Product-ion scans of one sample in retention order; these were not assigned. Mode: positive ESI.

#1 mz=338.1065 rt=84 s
89.982,4
151.077,5
319.130,5
338.108,100

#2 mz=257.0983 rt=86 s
84.961,3
89.061,9
122.059,3
140.068,57
141.073,4
194.945,3
196.098,7
200.921,7
217.963,7
218.931,4
228.916,3
234.951,33
239.151,3
257.099,100

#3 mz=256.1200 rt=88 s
84.961,14
89.060,15
122.059,8
140.068,100
176.940,10
195.140,8
196.094,39
204.936,10
218.932,6
232.928,14
234.951,42
239.152,11
250.939,13
252.922,4

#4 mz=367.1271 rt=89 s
163.027,6
189.044,5
207.054,14
208.061,1
233.069,19
234.076,2
251.080,13
259.085,2
277.096,27
278.099,3
321.122,100
322.125,17
323.131,2
324.207,1

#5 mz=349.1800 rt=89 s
89.943,5
90.978,10
106.965,5
109.102,6
163.029,5
177.045,5
207.057,7
221.071,7
303.145,9
317.121,100
318.130,11
327.996,19
331.104,8
333.155,8

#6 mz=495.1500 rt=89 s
89.061,6
133.086,7
134.900,3
215.075,4
235.099,3
283.294,2
287.757,3
393.208,31
394.218,3
456.804,3
479.224,3
495.151,100

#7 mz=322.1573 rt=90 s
154.125,3
207.057,2
233.073,2
277.100,3
278.102,2
286.168,2
303.093,3
303.108,4
303.141,100
304.111,2
304.144,48
305.147,10
305.181,2
322.157,33

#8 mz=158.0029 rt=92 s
78.998,7
88.969,10
90.948,13
97.008,37
106.992,47
107.951,8
113.964,28
125.003,100
125.961,12
128.951,46
131.974,12
135.945,26
146.961,33
153.956,19

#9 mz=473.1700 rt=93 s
86.097,3
131.087,2
331.176,3
367.116,2
375.198,11
393.209,100
394.213,20
411.146,3
455.164,28
456.171,5
473.176,96

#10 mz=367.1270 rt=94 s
163.027,6
181.041,1
189.043,4
207.054,15
233.069,20
234.073,2
251.080,13
252.087,1
259.085,2
277.095,29
278.099,5
321.122,100
322.125,16
323.125,3

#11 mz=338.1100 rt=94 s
87.045,9
89.061,16
133.087,10
145.990,7
251.738,9
305.151,69
306.152,9
314.880,9
315.889,16
320.901,7
338.114,100

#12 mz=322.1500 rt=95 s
163.029,1
207.053,3
233.073,2
251.083,2
263.140,3
277.095,4
303.093,3
303.141,100
304.144,40
305.146,8

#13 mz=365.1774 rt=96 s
87.044,2
120.081,4
163.028,3
207.054,7
233.069,13
251.080,7
277.096,14
319.107,2
321.122,52
324.203,3
347.167,100
348.171,18
349.173,2
365.178,96

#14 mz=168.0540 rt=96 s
84.960,29
102.971,6
104.031,6
113.036,7
116.966,28
117.039,9
126.044,45
139.051,100
139.982,19
144.961,7
146.041,15
148.057,15
160.057,16
168.054,80

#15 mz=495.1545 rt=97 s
89.060,18
90.064,1
113.061,1
125.000,18
133.086,9
169.026,7
177.115,2
213.055,1
375.198,6
376.206,1
393.209,52
394.213,11
395.222,1
495.154,100

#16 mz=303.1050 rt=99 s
81.071,1
219.003,2
231.062,1
231.084,31
232.087,4
237.010,3
238.016,1
239.029,1
245.049,2
259.083,3
287.109,2
303.109,100

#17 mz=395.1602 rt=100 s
163.028,6
175.030,2
189.044,2
207.054,6
219.054,6
237.068,3
263.080,16
264.085,1
289.100,3
307.106,17
308.112,2
351.132,18
352.141,3
395.160,100

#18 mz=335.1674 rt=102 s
303.141,100
304.144,17
305.146,2
335.167,41

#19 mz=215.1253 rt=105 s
84.960,7
133.101,2
144.081,100
157.026,15
158.927,3
169.076,5
171.091,3
176.938,7
192.948,5
193.947,5
194.948,3
198.149,2
204.933,3
215.125,84

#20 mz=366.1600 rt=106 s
87.045,9
89.061,9
111.045,7
163.030,6
207.054,18
233.069,20
251.081,16
259.088,3
277.095,22
307.161,13
321.121,15
347.167,100
348.171,33
349.178,9

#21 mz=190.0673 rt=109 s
116.966,28
126.044,16
138.032,13
139.051,47
139.982,43
147.037,9
152.059,9
154.969,7
161.065,100
166.980,7
167.977,77
168.054,13
169.051,7
190.067,61

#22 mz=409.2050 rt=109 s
86.059,2
163.027,2
189.042,2
207.054,4
233.069,6
251.080,5
277.095,6
321.122,7
365.148,45
368.227,7
391.193,75
392.197,19
393.199,3
409.204,100

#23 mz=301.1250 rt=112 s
81.071,1
86.098,1
89.060,2
133.087,1
143.120,1
176.966,1
217.989,1
236.000,3
237.013,1
243.124,1
261.983,1
279.990,5
283.179,1
301.125,100

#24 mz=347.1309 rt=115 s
86.097,4
132.102,4
169.097,4
187.107,8
201.126,3
215.102,7
216.108,2
217.108,2
247.129,5
275.110,22
276.118,3
303.105,4
331.142,2
347.131,100

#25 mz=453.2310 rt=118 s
207.054,8
233.069,15
251.080,12
259.085,4
277.096,14
303.111,3
321.122,7
365.149,13
393.208,3
409.174,98
412.254,9
435.219,66
436.223,16
453.230,100

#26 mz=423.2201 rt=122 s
163.029,1
207.054,3
233.069,3
251.079,2
277.096,2
321.121,3
364.165,1
365.156,1
391.144,4
391.193,100
392.149,1
392.197,22
393.201,2
405.171,1

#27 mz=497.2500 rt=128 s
163.028,3
189.042,3
207.054,6
233.069,15
251.080,10
277.095,13
303.111,3
321.122,5
365.149,5
409.174,8
453.200,83
479.246,64
480.249,18
497.256,100

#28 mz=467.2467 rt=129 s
207.057,2
233.073,2
251.084,1
277.100,1
365.155,2
408.198,2
435.220,100
436.165,1
436.223,26
437.227,4
449.208,1

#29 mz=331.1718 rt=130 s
86.097,2
89.061,1
133.087,1
149.060,5
173.128,6
201.126,2
214.058,1
240.115,1
273.131,4
309.049,1
331.172,100

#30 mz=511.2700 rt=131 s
97.065,1
105.071,1
179.002,2
205.018,2
249.046,5
267.773,1
272.190,1
293.071,4
337.100,3
381.119,10
425.153,6
469.182,6
493.236,5
511.276,100

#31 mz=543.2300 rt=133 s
163.030,5
189.043,4
207.054,14
233.069,23
251.080,15
277.095,25
303.111,8
321.121,8
365.148,4
453.200,10
497.226,100
498.230,27
499.229,5
524.273,4

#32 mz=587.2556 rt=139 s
163.028,5
189.046,5
207.054,15
233.069,24
251.080,17
277.096,29
303.110,6
321.122,10
347.138,6
365.147,5
497.226,11
541.253,100
542.256,33
543.256,5

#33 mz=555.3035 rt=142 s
79.055,1
86.098,1
89.061,1
163.030,1
201.126,1
523.160,1
523.272,48
524.276,14
525.277,2
555.302,100

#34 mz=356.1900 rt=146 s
87.046,14
89.061,100
103.077,6
117.057,8
133.088,64
177.115,21
204.983,5
205.111,6
283.175,36
284.184,6
285.034,7
303.039,12
311.177,9
334.135,6

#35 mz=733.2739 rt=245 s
79.055,59
81.034,84
81.070,28
83.050,46
89.060,36
91.055,44
93.070,35
95.050,41
95.086,24
97.065,25
105.070,36
107.049,22
131.085,38
733.267,100

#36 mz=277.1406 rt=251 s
79.056,3
80.949,3
81.071,6
93.071,3
95.087,8
105.072,3
107.087,4
109.103,4
121.103,4
135.118,4
149.023,9
159.119,2
219.060,12
277.141,100

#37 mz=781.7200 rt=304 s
87.044,2
89.060,4
133.086,2
186.221,2
200.237,10
201.240,1
270.315,100
271.318,20

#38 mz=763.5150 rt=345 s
89.060,1
283.263,1
284.266,1
285.273,1
507.276,2
763.517,100

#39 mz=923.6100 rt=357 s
89.061,4
200.237,100
201.242,3
265.774,3
311.299,13
312.299,19
313.306,11
489.428,2
497.354,3
518.258,2
639.366,5
640.368,3
697.962,3
873.657,3

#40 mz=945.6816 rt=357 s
87.045,4
89.060,21
117.091,3
133.086,14
177.112,3
311.294,100
312.297,24
313.304,2

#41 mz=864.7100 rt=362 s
87.045,2
89.060,1
95.086,1
255.231,25
256.235,4
283.263,100
284.266,20
285.268,1
297.278,1
311.294,24
312.297,6
864.716,3

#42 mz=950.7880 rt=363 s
81.070,2
83.086,2
89.060,2
95.086,2
97.102,2
283.263,9
297.278,87
298.282,18
311.294,100
312.297,21
325.309,9
326.313,2
385.091,5
950.785,4

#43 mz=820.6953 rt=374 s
95.086,1
255.232,22
256.235,4
283.263,100
284.266,21
285.269,1
311.294,21
312.297,5

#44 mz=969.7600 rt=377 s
81.071,1
87.045,1
89.060,1
95.087,1
133.087,1
283.263,1
311.294,8
312.297,13
313.300,9
314.303,4
315.311,1
685.485,3
686.487,1
969.756,100

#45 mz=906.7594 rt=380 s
83.086,2
85.102,2
89.060,3
95.086,2
283.263,9
284.266,2
297.278,93
298.282,19
311.294,100
312.297,21
325.310,8
326.313,2
339.325,2
906.759,4

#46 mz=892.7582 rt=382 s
83.086,2
87.044,3
89.060,10
95.086,2
115.076,3
117.091,2
125.000,7
133.086,6
169.026,4
283.263,100
284.266,20
311.294,100
312.297,24
313.300,2

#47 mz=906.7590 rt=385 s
83.086,2
89.060,2
95.086,2
283.263,10
284.266,2
297.278,98
298.281,20
311.294,100
312.297,23
325.309,9
326.313,2
339.325,2
340.329,2
906.758,4

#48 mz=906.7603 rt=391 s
81.070,2
95.086,3
283.263,11
284.266,3
297.278,92
298.282,19
311.294,100
312.297,24
313.301,2
325.310,9
326.312,2
339.326,5
340.329,4
906.760,4

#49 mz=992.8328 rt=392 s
81.070,3
83.086,2
85.102,2
89.060,3
95.086,4
109.102,2
133.086,2
283.263,6
311.294,100
312.297,22
339.325,94
340.329,22
367.356,3
992.834,4

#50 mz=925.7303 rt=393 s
87.045,1
89.060,1
95.087,1
109.102,1
117.092,1
283.263,1
284.266,1
311.294,4
312.297,5
313.300,4
314.303,2
641.458,3
642.459,1
925.730,100

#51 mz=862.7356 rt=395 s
85.102,2
87.044,2
89.060,5
95.086,2
117.091,2
133.086,2
200.237,3
283.263,8
297.278,72
298.282,15
311.294,100
312.297,14
325.310,6
862.733,3

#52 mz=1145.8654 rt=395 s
81.071,2
87.045,2
89.061,2
93.071,2
95.087,2
121.102,2
199.135,1
311.294,14
312.297,18
313.300,10
314.309,3
861.585,3
862.612,2
1145.861,100

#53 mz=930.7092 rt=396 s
83.086,1
85.102,1
87.044,3
89.060,24
95.086,2
97.102,1
117.092,1
133.086,16
177.112,4
311.294,2
367.357,100
368.360,28
369.363,2
930.719,1

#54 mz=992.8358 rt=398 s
81.070,3
83.086,2
85.102,2
89.060,3
95.086,3
97.101,2
283.263,8
311.294,100
312.297,20
339.325,91
340.328,22
341.332,2
367.356,4
992.830,4

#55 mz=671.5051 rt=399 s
87.045,1
89.060,4
117.092,1
133.086,2
283.263,17
284.266,5
285.274,1
311.294,7
331.178,1
671.506,100

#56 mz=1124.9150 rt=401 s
81.070,2
83.086,2
85.102,2
89.060,2
95.086,3
97.102,2
133.086,2
283.263,4
311.294,100
312.297,21
339.325,72
340.329,16
367.356,3
1124.915,3

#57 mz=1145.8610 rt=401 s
81.071,1
95.087,1
109.103,1
119.087,1
311.294,11
312.264,1
312.297,14
313.300,8
314.303,2
315.312,1
861.591,4
862.596,2
1145.861,100

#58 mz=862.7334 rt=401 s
81.070,1
83.086,2
85.102,2
89.060,2
95.086,2
200.237,2
283.263,9
284.267,1
297.278,83
298.282,18
311.294,100
312.297,18
325.310,6
862.733,3

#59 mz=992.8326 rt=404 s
81.071,2
83.086,2
85.102,2
89.060,2
95.086,3
97.102,2
283.263,8
311.294,100
312.297,21
339.325,91
340.329,22
355.321,1
367.357,5
992.835,4

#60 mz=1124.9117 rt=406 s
81.070,3
83.086,2
89.060,3
95.086,4
97.101,2
133.086,2
283.263,6
297.280,2
311.294,100
312.297,23
339.325,77
340.329,17
367.356,4
1124.908,3

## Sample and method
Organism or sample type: Homo sapiens
Mass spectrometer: Q Exactive
Preparation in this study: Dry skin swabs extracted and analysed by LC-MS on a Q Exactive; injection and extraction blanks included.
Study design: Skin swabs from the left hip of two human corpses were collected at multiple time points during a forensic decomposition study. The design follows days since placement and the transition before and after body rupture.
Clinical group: pre rupture
Material: skin swab, left hip (dry swab)
Time: 0 days since placement
Dataset: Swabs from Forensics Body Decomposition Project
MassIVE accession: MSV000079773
